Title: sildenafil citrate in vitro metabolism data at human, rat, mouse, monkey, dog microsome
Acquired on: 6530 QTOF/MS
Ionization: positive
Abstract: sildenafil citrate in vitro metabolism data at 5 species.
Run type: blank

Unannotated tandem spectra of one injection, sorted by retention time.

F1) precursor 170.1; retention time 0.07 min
dominant (>60%): 103.0; 130.0
major (25-60%): 110.0; 117.1; 128.5; 130.0; 161.9
minor (5-25%): 103.1; 105.0; 105.7; 109.4; 116.2; 120.3; 129.5; 129.8; 130.1; 144.4; 147.0; 147.0; 147.4; 154.6; 162.3; 164.4

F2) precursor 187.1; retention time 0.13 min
dominant (>60%): 101.0; 103.0; 180.9
major (25-60%): 104.0; 123.0; 126.9; 128.9; 129.0; 135.0; 140.9; 160.9
minor (5-25%): 102.1; 111.1; 112.8; 120.1; 120.7; 124.9; 126.6; 133.0; 143.6; 162.2; 162.3; 162.4; 175.8; 179.2; 183.1

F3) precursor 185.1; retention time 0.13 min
dominant (>60%): 101.0
major (25-60%): 102.9
minor (5-25%): 102.0; 102.4; 104.9; 117.0; 121.0; 126.9; 132.2; 132.3; 135.0; 135.0
trace (<5%): 102.5; 103.1; 127.5; 131.6; 133.6; 135.0; 143.0; 146.5; 148.6; 149.4; 158.4; 161.8; 162.9

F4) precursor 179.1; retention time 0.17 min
dominant (>60%): 101.0
major (25-60%): 103.0
minor (5-25%): 114.0; 115.0; 171.0
trace (<5%): 100.5; 100.9; 101.1; 101.1; 101.3; 101.4; 102.0; 103.1; 103.3; 103.6; 107.0; 117.0; 121.0; 121.7; 124.1; 133.0; 133.5; 135.0; 136.1; 137.2; 147.0; 150.6; 164.7; 168.7

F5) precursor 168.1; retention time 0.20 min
dominant (>60%): 144.0
major (25-60%): 104.9
minor (5-25%): 103.1; 111.0; 112.3; 113.9; 118.4; 130.2; 132.6; 161.3; 161.3; 163.4

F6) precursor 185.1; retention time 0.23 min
dominant (>60%): 101.0; 121.0
major (25-60%): 103.0; 105.0; 123.9; 139.5
minor (5-25%): 104.5; 108.1; 113.0; 115.0; 126.5; 140.9; 146.0; 148.0; 149.6; 169.2; 175.4; 179.4

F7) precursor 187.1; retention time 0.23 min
dominant (>60%): 101.0
major (25-60%): 102.9; 122.4
minor (5-25%): 101.0; 104.0; 125.0; 135.8; 142.3; 143.9; 144.9; 146.7; 149.9; 160.9; 165.0
trace (<5%): 100.6; 101.1; 106.9; 107.5; 112.2; 113.1; 114.0; 120.0; 126.0; 135.3; 142.6

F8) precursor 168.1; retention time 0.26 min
dominant (>60%): 101.0
major (25-60%): 101.0; 109.0; 127.9
minor (5-25%): 106.0; 106.8; 115.8; 120.0; 123.2; 123.9; 127.9; 138.6; 148.2; 153.9; 154.2

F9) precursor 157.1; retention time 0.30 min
dominant (>60%): 101.0
major (25-60%): 103.0; 142.1; 144.9
minor (5-25%): 116.6; 119.7; 121.0; 129.1; 131.1; 146.2; 147.7
trace (<5%): 134.9

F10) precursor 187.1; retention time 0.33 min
dominant (>60%): 101.0
minor (5-25%): 101.2; 102.0; 104.0; 104.0; 115.0; 124.0; 142.9; 160.9; 166.8; 174.9
trace (<5%): 100.9; 101.2; 101.6; 120.9; 127.9; 183.0

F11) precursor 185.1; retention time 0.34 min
dominant (>60%): 101.0
minor (5-25%): 102.9; 103.0; 104.9; 113.0; 120.9; 126.9; 129.0; 130.2; 146.9; 154.9; 160.9
trace (<5%): 101.0; 101.1; 102.0; 102.6; 103.0; 121.0; 123.1; 125.9; 130.9; 147.9; 148.4; 155.2; 182.0

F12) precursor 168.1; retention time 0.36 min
dominant (>60%): 101.0
major (25-60%): 103.0; 110.9; 130.0; 132.9; 143.9
minor (5-25%): 103.0; 105.4; 109.0; 117.0; 120.5; 124.2; 132.9; 144.0; 158.2; 160.4

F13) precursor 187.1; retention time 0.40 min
dominant (>60%): 101.0
major (25-60%): 104.0
minor (5-25%): 101.0; 102.0; 103.0; 104.0; 104.9; 121.0; 128.2; 142.9; 144.9; 145.0; 171.9; 173.9; 178.9
trace (<5%): 105.9; 134.3; 142.3; 155.5; 158.2; 159.9; 170.1; 173.8; 185.4

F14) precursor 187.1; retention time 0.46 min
dominant (>60%): 101.0; 103.0
major (25-60%): 105.0; 113.0; 129.0; 142.9; 174.9
minor (5-25%): 104.0; 107.0; 110.0; 114.9; 126.0; 143.2; 145.9; 154.3; 154.4; 156.7; 160.0; 160.9; 162.8; 168.0

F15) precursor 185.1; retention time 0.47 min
dominant (>60%): 101.0; 102.9
major (25-60%): 101.4; 103.9; 111.9; 121.0; 129.0; 142.9; 182.9
minor (5-25%): 100.8; 103.6; 104.9; 107.0; 112.4; 124.9; 126.0; 126.4; 127.2; 128.7; 140.3; 143.1; 143.4; 150.0; 173.1

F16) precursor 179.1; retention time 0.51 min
dominant (>60%): 101.0
minor (5-25%): 101.3; 102.0; 103.0; 103.2; 109.0; 113.0; 121.0; 127.9; 128.0; 135.1; 160.9
trace (<5%): 103.0; 103.9; 104.0; 105.0; 112.5; 113.1; 121.1; 124.1; 126.5; 133.8; 134.5; 134.9; 147.3; 169.3; 172.4

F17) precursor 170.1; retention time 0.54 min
dominant (>60%): 132.9
major (25-60%): 103.9; 122.9; 153.1
minor (5-25%): 103.0; 103.1; 110.7; 126.9; 140.9; 150.5; 153.1; 164.0; 164.9; 164.9

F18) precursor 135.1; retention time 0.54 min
dominant (>60%): 100.9; 121.9
major (25-60%): 101.5; 106.8; 108.1; 125.4; 132.1

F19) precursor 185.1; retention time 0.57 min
dominant (>60%): 101.0
major (25-60%): 113.0; 127.9; 150.9
minor (5-25%): 102.0; 103.0; 105.0; 106.9; 109.0; 110.9; 121.0; 125.5; 132.9; 141.9; 144.9; 159.9; 160.9
trace (<5%): 101.1; 114.4; 122.2; 124.7; 137.7; 139.7; 140.0; 161.0; 162.5; 174.1

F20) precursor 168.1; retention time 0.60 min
dominant (>60%): 107.0
major (25-60%): 112.9; 133.0
minor (5-25%): 102.7; 107.0; 109.0; 121.7; 144.9; 151.6; 152.9; 158.2

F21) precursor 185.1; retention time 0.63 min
dominant (>60%): 101.0; 102.9
major (25-60%): 104.9; 105.0; 125.0; 128.0; 164.9
minor (5-25%): 102.0; 103.9; 104.5; 109.0; 117.8; 120.0; 123.8; 127.0; 129.9; 130.9; 131.0; 133.9; 140.9; 143.8; 161.4; 162.5; 166.0; 178.9; 179.0

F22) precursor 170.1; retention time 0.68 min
dominant (>60%): 101.0; 103.0; 120.9
major (25-60%): 104.0; 111.0
minor (5-25%): 101.1; 102.7; 103.0; 105.0; 107.6; 117.0; 117.0; 118.7; 119.7; 120.9; 121.0; 144.0; 144.1; 144.9; 147.2; 153.7
trace (<5%): 152.0

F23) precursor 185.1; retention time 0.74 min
dominant (>60%): 101.0
major (25-60%): 102.9; 103.0; 108.9; 123.1; 129.0; 133.0
minor (5-25%): 100.7; 101.6; 107.0; 107.5; 107.7; 110.3; 121.0; 123.9; 129.0; 132.2; 141.9; 142.7; 143.9; 153.0; 157.2; 161.4

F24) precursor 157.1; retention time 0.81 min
dominant (>60%): 120.9
major (25-60%): 101.9; 142.9
minor (5-25%): 100.2; 101.0; 101.1; 101.5; 111.4; 114.1; 123.6; 145.5

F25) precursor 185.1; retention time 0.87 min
dominant (>60%): 101.0; 116.1; 125.9
major (25-60%): 101.1; 102.0; 121.0; 143.9; 162.9
minor (5-25%): 103.0; 110.5; 111.0; 119.2; 122.0; 123.3; 125.8; 129.0; 131.0; 153.0; 161.8; 168.9; 169.1

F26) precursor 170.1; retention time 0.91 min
dominant (>60%): 101.0; 103.0
major (25-60%): 102.0; 116.1; 158.9
minor (5-25%): 100.4; 110.5; 132.5; 132.9; 134.4; 134.6; 146.7; 156.9; 164.7; 164.9; 170.1

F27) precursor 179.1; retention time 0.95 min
dominant (>60%): 101.0
major (25-60%): 103.0
minor (5-25%): 101.0; 102.0; 123.0; 126.9; 133.9
trace (<5%): 100.5; 101.2; 101.2; 101.8; 102.9; 103.1; 103.3; 103.5; 104.4; 105.0; 118.8; 119.0; 132.1; 133.0; 134.0; 135.9; 136.8; 136.9; 153.4; 174.5

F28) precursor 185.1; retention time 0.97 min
dominant (>60%): 101.0
major (25-60%): 121.0
minor (5-25%): 102.0; 102.9; 105.0; 107.0; 109.0; 113.0; 121.5; 129.0; 134.5; 140.9
trace (<5%): 101.0; 102.1; 105.1; 110.2; 115.2; 121.3; 121.4; 123.6; 127.5; 127.8; 133.8; 157.7; 161.2; 165.1; 181.5

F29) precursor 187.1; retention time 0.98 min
dominant (>60%): 101.0; 102.9; 104.0; 111.0
major (25-60%): 101.0; 109.0; 122.9; 129.0; 160.9
minor (5-25%): 105.0; 105.6; 113.0; 113.9; 130.9; 131.1; 134.6; 149.7; 177.9; 184.8

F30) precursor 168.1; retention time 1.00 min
dominant (>60%): 102.9
major (25-60%): 115.1; 116.0
minor (5-25%): 105.0; 113.8; 120.7; 121.0; 124.2; 127.7; 130.0; 132.3; 140.1; 162.7

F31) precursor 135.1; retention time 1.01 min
dominant (>60%): 104.9; 122.1
major (25-60%): 106.1; 120.1
minor (5-25%): 104.9; 105.1; 111.8; 123.6; 125.8; 131.5; 131.6

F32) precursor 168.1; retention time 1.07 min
dominant (>60%): 101.0
major (25-60%): 103.0; 107.1; 160.9
minor (5-25%): 109.3; 110.0; 114.3; 127.4; 134.1; 137.4; 137.6; 141.1; 144.9; 147.9; 155.9

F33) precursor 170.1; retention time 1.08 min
dominant (>60%): 103.0; 130.0
major (25-60%): 101.2; 146.4
minor (5-25%): 133.0; 139.8; 141.5; 160.0

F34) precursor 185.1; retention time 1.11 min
dominant (>60%): 101.0; 103.0; 122.9; 129.0
major (25-60%): 110.9; 112.0; 140.9; 144.9
minor (5-25%): 105.1; 116.0; 118.0; 118.9; 124.9; 125.2; 126.9; 130.1; 134.5; 138.3; 142.9; 147.3; 158.1; 168.9

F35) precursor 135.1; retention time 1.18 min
dominant (>60%): 121.1
major (25-60%): 101.0; 107.1
minor (5-25%): 101.0; 109.2; 116.1; 117.5; 122.6; 129.7; 132.2; 135.3

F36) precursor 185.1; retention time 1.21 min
dominant (>60%): 101.0
major (25-60%): 117.0; 121.0; 125.0; 142.9
minor (5-25%): 101.2; 102.2; 102.9; 105.0; 105.0; 113.9; 123.0; 126.9; 152.9; 168.9
trace (<5%): 105.0; 121.4; 123.3; 127.3; 130.8; 133.5; 144.2; 144.3; 146.2

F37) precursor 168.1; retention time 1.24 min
dominant (>60%): 110.0; 128.0
major (25-60%): 101.0; 102.4; 103.1; 104.0; 160.9
minor (5-25%): 109.4; 111.9; 115.1; 122.2; 127.1; 133.0; 145.7; 146.7; 155.0; 155.7; 162.7; 163.9

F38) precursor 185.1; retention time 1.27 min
dominant (>60%): 101.0; 121.0
major (25-60%): 102.5; 122.9
minor (5-25%): 102.2; 103.0; 103.4; 103.5; 104.4; 105.8; 107.2; 112.8; 113.0; 121.0; 123.2; 142.9; 143.9; 145.5; 170.8; 174.9

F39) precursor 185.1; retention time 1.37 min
dominant (>60%): 101.0; 142.9
minor (5-25%): 108.0; 118.9; 123.0; 128.1; 139.0; 160.9
trace (<5%): 101.1; 109.0; 109.0; 117.7; 122.3; 122.6; 123.9; 130.1; 158.5; 161.9; 167.1; 175.0

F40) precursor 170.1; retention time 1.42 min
dominant (>60%): 101.0
major (25-60%): 102.9; 167.1
minor (5-25%): 104.7; 122.1; 124.8; 131.0; 134.6; 141.2; 145.8; 148.5; 153.0; 157.1; 161.8
